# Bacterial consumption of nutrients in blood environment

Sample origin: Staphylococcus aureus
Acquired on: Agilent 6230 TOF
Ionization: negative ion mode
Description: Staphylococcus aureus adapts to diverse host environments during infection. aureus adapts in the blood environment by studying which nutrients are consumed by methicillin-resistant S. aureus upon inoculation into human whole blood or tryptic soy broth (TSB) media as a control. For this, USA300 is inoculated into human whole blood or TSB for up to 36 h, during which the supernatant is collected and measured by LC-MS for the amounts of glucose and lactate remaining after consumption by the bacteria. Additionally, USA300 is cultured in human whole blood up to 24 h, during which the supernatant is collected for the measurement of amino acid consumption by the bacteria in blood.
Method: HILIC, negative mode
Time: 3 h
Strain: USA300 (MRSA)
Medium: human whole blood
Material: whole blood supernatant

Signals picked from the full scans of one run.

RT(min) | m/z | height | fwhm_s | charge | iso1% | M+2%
0.77 | 246.003 | 2.0e4 | 10 | - | - | -
0.77 | 491.277 | 1.5e4 | 13 | - | - | -
0.77 | 479.282 | 1.4e4 | 11 | - | - | -
0.77 | 305.067 | 1.3e4 | 13 | - | - | -
0.77 | 276.000 | 1.3e4 | 13 | - | - | -
0.77 | 413.201 | 1.1e4 | 8 | - | - | -
0.77 | 284.994 | 1.1e4 | 5 | - | - | -
0.77 | 260.021 | 1.1e4 | 13 | - | - | -
0.77 | 631.993 | 9.8e3 | 11 | - | - | -
0.77 | 469.227 | 9.6e3 | 11 | - | - | -
0.77 | 303.761 | 8.7e3 | 10 | - | - | -
0.77 | 399.196 | 8.5e3 | 7 | - | - | -
0.77 | 226.016 | 8.4e3 | 10 | - | - | -
0.77 | 418.035 | 8.4e3 | 10 | - | - | -
0.77 | 425.008 | 8.4e3 | 8 | - | - | -
0.79 | 201.018 | 2.3e4 | 12 | - | - | -
0.79 | 397.198 | 2.0e4 | 12 | - | - | -
0.79 | 471.240 | 1.8e4 | 12 | 1 | 37 | -
0.79 | 445.894 | 1.6e4 | 10 | - | - | -
0.79 | 261.007 | 1.5e4 | 11 | - | - | -
0.79 | 443.896 | 1.5e4 | 10 | - | - | -
0.79 | 301.765 | 1.2e4 | 10 | - | - | -
0.79 | 481.991 | 1.1e4 | 9 | - | - | -
0.79 | 194.910 | 9.1e3 | 5 | - | - | -
0.79 | 192.913 | 7.9e3 | 5 | - | - | -
0.79 | 176.982 | 7.5e3 | 11 | - | - | -
0.79 | 447.894 | 7.5e3 | 6 | - | - | -
0.79 | 299.768 | 6.9e3 | 10 | - | - | -
0.79 | 443.018 | 6.7e3 | 9 | - | - | -
0.80 | 498.927 | 2.7e4 | 11 | - | - | -
0.80 | 345.970 | 1.4e4 | 14 | - | - | -
0.80 | 200.812 | 9.1e3 | 11 | - | - | -
0.80 | 205.987 | 8.8e3 | 11 | - | - | -
0.80 | 243.005 | 8.2e3 | 10 | - | - | -
0.80 | 182.838 | 8.0e3 | 6 | - | - | -
0.80 | 293.033 | 7.9e3 | 9 | - | - | -
0.80 | 500.913 | 7.2e3 | 7 | - | - | -
0.82 | 247.907 | 1.1e4 | 12 | - | - | -
0.82 | 198.814 | 9.5e3 | 12 | - | - | -
0.82 | 534.175 | 8.4e3 | 9 | - | - | -
0.82 | 275.017 | 7.4e3 | 12 | - | - | -
0.82 | 303.013 | 6.7e3 | 12 | - | - | -
0.82 | 514.000 | 6.4e3 | 5 | - | - | -
0.84 | 341.033 | 2.7e4 | 11 | 1 | 32 | -
0.84 | 473.000 | 2.6e4 | 9 | - | - | -
0.84 | 143.911 | 2.5e4 | 11 | - | - | -
0.84 | 245.756 | 2.5e4 | 8 | - | - | -
0.84 | 499.001 | 2.5e4 | 9 | - | - | -
0.84 | 433.061 | 1.5e4 | 10 | - | - | -
0.84 | 216.790 | 1.4e4 | 9 | - | - | -
0.84 | 489.842 | 1.2e4 | 8 | - | - | -
0.84 | 562.211 | 1.2e4 | 12 | - | - | -
0.84 | 483.993 | 1.0e4 | 8 | - | - | -
0.84 | 484.079 | 1.0e4 | 10 | - | - | -
0.84 | 402.018 | 8.9e3 | 6 | - | - | -
0.84 | 312.837 | 8.9e3 | 11 | - | - | -
0.84 | 458.985 | 7.3e3 | 6 | - | - | -
0.84 | 491.841 | 7.3e3 | 5 | - | - | -
0.84 | 487.845 | 7.3e3 | 5 | - | - | -
0.85 | 285.706 | 3.0e4 | 10 | - | - | -
0.85 | 287.703 | 2.6e4 | 16 | - | - | -
0.85 | 218.788 | 2.2e4 | 11 | - | - | -
0.85 | 346.972 | 2.0e4 | 13 | 1 | 31 | -
0.85 | 349.999 | 1.7e4 | 9 | - | - | -
0.85 | 264.928 | 1.3e4 | 6 | - | - | -
0.85 | 700.281 | 1.3e4 | 9 | 1 | 53 | -
0.85 | 284.989 | 1.3e4 | 5 | - | - | -
0.85 | 331.653 | 1.2e4 | 5 | - | - | -
0.85 | 283.709 | 1.2e4 | 10 | - | - | -
0.85 | 329.655 | 1.2e4 | 6 | - | - | -
0.85 | 305.678 | 1.1e4 | 9 | - | - | -
0.85 | 294.687 | 1.1e4 | 5 | - | - | -
0.85 | 289.701 | 1.0e4 | 8 | - | - | -
0.85 | 378.921 | 1.0e4 | 12 | - | - | -
0.85 | 296.685 | 9.5e3 | 5 | - | - | -
0.85 | 555.162 | 8.2e3 | 9 | - | - | -
0.85 | 262.739 | 8.2e3 | 4 | - | - | -
0.85 | 316.041 | 7.8e3 | 15 | - | - | -
0.85 | 514.898 | 7.4e3 | 9 | - | - | -
0.85 | 434.079 | 7.3e3 | 9 | - | - | -
0.85 | 410.959 | 7.2e3 | 7 | - | - | -
0.85 | 828.017 | 6.9e3 | 5 | - | - | -
0.85 | 369.064 | 6.1e3 | 6 | - | - | -
0.87 | 448.107 | 1.5e4 | 12 | - | - | -
0.87 | 270.746 | 1.1e4 | 9 | - | - | -
0.87 | 716.278 | 8.0e3 | 8 | - | - | -
0.89 | 348.955 | 1.8e4 | 15 | - | - | -
0.89 | 547.179 | 1.7e4 | 13 | - | - | -
0.89 | 353.090 | 1.5e4 | 16 | - | - | -
0.89 | 476.139 | 1.3e4 | 13 | - | - | -
0.89 | 722.264 | 1.1e4 | 10 | - | - | -
0.89 | 633.323 | 9.8e3 | 13 | 1 | 53 | -
0.89 | 383.147 | 9.1e3 | 6 | - | - | -
0.89 | 260.940 | 8.4e3 | 12 | - | - | -
0.89 | 314.723 | 8.0e3 | 11 | - | - | -
0.89 | 738.255 | 7.7e3 | 10 | - | - | -
0.89 | 302.925 | 7.1e3 | 13 | - | - | -
0.90 | 290.911 | 3.2e4 | 12 | - | - | -
0.90 | 288.915 | 3.0e4 | 12 | - | - | -
0.90 | 382.067 | 2.0e4 | 8 | - | - | -
0.90 | 384.066 | 1.9e4 | 11 | - | - | -
0.90 | 252.883 | 1.0e4 | 10 | - | - | -
0.90 | 423.079 | 1.0e4 | 6 | - | - | -
0.90 | 421.079 | 1.0e4 | 10 | - | - | -
0.90 | 675.198 | 9.7e3 | 16 | - | - | -
0.90 | 498.294 | 9.3e3 | 8 | - | - | -
0.92 | 141.914 | 2.6e4 | 11 | - | - | -
0.92 | 92.927 | 1.7e4 | 14 | - | - | -
0.92 | 800.244 | 1.4e4 | 15 | - | - | -
0.92 | 94.924 | 1.1e4 | 9 | - | - | -
0.92 | 540.260 | 9.9e3 | 12 | - | - | -
0.92 | 925.291 | 8.7e3 | 14 | - | - | -
0.95 | 783.505 | 3.6e4 | 4 | - | - | -
0.95 | 781.487 | 3.1e4 | 5 | - | - | -
0.97 | 669.380 | 3.3e4 | 9 | - | - | -
0.97 | 207.810 | 3.1e4 | 5 | - | - | -
0.97 | 697.393 | 3.0e4 | 7 | - | - | -
0.97 | 627.424 | 2.7e4 | 8 | - | - | -
0.97 | 571.428 | 2.5e4 | 8 | - | - | -
0.97 | 211.800 | 2.5e4 | 5 | - | - | -
0.97 | 583.404 | 2.3e4 | 9 | - | - | -
0.97 | 612.439 | 2.2e4 | 9 | - | - | -
0.97 | 699.403 | 2.2e4 | 7 | - | - | -
0.97 | 695.390 | 2.1e4 | 5 | - | - | -
0.97 | 610.436 | 1.8e4 | 7 | - | - | -
0.97 | 213.786 | 1.7e4 | 7 | - | - | -
0.99 | 238.885 | 3.7e4 | 9 | - | - | -
0.99 | 635.372 | 3.7e4 | 11 | - | - | -
0.99 | 447.193 | 3.7e4 | 5 | - | - | -
0.99 | 549.445 | 3.7e4 | 10 | - | - | -
0.99 | 495.395 | 3.6e4 | 9 | - | - | -
0.99 | 641.382 | 3.5e4 | 8 | - | - | -
0.99 | 457.324 | 3.4e4 | 7 | - | - | -
0.99 | 439.339 | 3.4e4 | 8 | - | - | -
0.99 | 547.425 | 3.4e4 | 10 | - | - | -
0.99 | 569.471 | 3.3e4 | 9 | - | - | -
0.99 | 515.365 | 3.2e4 | 7 | - | - | -
0.99 | 198.960 | 3.1e4 | 8 | - | - | -
0.99 | 545.407 | 3.1e4 | 8 | - | - | -
0.99 | 437.326 | 3.1e4 | 7 | - | - | -
0.99 | 691.408 | 3.0e4 | 8 | - | - | -
0.99 | 577.391 | 3.0e4 | 7 | - | - | -
0.99 | 563.422 | 3.0e4 | 9 | - | - | -
0.99 | 585.418 | 2.9e4 | 9 | - | - | -
0.99 | 459.322 | 2.9e4 | 9 | - | - | -
0.99 | 391.280 | 2.9e4 | 7 | - | - | -
0.99 | 587.428 | 2.9e4 | 9 | - | - | -
0.99 | 513.258 | 2.9e4 | 7 | - | - | -
0.99 | 429.264 | 2.8e4 | 7 | - | - | -
0.99 | 212.928 | 2.8e4 | 4 | - | - | -
0.99 | 579.490 | 2.7e4 | 9 | - | - | -
0.99 | 425.235 | 2.6e4 | 7 | - | - | -
0.99 | 523.425 | 2.6e4 | 9 | - | - | -
0.99 | 469.193 | 2.5e4 | 5 | - | - | -
0.99 | 605.433 | 2.5e4 | 7 | - | - | -
0.99 | 133.950 | 2.4e4 | 44 | - | - | -
0.99 | 561.407 | 2.4e4 | 8 | - | - | -
0.99 | 513.369 | 2.4e4 | 7 | - | - | -
0.99 | 526.334 | 2.2e4 | 7 | - | - | -
0.99 | 170.941 | 2.1e4 | 7 | - | - | -
0.99 | 534.272 | 2.1e4 | 5 | - | - | -
0.99 | 236.888 | 2.1e4 | 7 | - | - | -
0.99 | 554.375 | 1.9e4 | 7 | - | - | -
0.99 | 693.411 | 1.9e4 | 7 | - | - | -
0.99 | 663.398 | 1.7e4 | 5 | - | - | -
0.99 | 171.008 | 1.4e4 | 6 | - | - | -
1.00 | 200.958 | 3.5e4 | 7 | - | - | -
1.00 | 559.460 | 3.1e4 | 7 | - | - | -
1.00 | 241.910 | 2.9e4 | 6 | - | - | -
1.00 | 335.229 | 2.9e4 | 8 | - | - | -
1.00 | 194.932 | 2.9e4 | 9 | - | - | -
1.00 | 319.226 | 2.9e4 | 7 | - | - | -
1.00 | 257.941 | 2.9e4 | 11 | - | - | -
1.00 | 257.731 | 2.7e4 | 8 | - | - | -
1.00 | 259.729 | 2.6e4 | 9 | - | - | -
1.00 | 250.737 | 2.6e4 | 9 | - | - | -
1.00 | 208.786 | 2.2e4 | 10 | - | - | -
1.00 | 240.881 | 2.1e4 | 5 | - | - | -
1.00 | 283.922 | 2.0e4 | 7 | - | - | -
1.00 | 182.821 | 2.0e4 | 8 | - | - | -
1.00 | 303.679 | 1.8e4 | 15 | - | - | -
1.00 | 687.383 | 1.8e4 | 5 | - | - | -
1.00 | 301.681 | 1.8e4 | 13 | - | - | -
1.00 | 235.987 | 1.3e4 | 6 | - | - | -
1.02 | 245.984 | 3.6e4 | 4 | - | - | -
1.02 | 559.391 | 3.1e4 | 8 | - | - | -
1.02 | 327.187 | 2.0e4 | 9 | - | - | -
1.02 | 252.735 | 1.9e4 | 7 | - | - | -
1.02 | 176.040 | 1.9e4 | 7 | - | - | -
1.04 | 456.171 | 3.7e4 | 8 | - | - | -
1.04 | 482.319 | 3.6e4 | 7 | - | - | -
1.04 | 553.285 | 3.6e4 | 8 | - | - | -
1.04 | 562.272 | 3.4e4 | 4 | - | - | -
1.04 | 689.399 | 2.7e4 | 9 | - | - | -
1.04 | 245.751 | 1.6e4 | 14 | - | - | -
1.05 | 383.221 | 3.8e4 | 7 | - | - | -
1.05 | 204.790 | 3.7e4 | 10 | - | - | -
1.05 | 185.037 | 3.7e4 | 7 | - | - | -
1.05 | 417.162 | 3.4e4 | 8 | - | - | -
1.05 | 557.291 | 3.1e4 | 6 | - | - | -
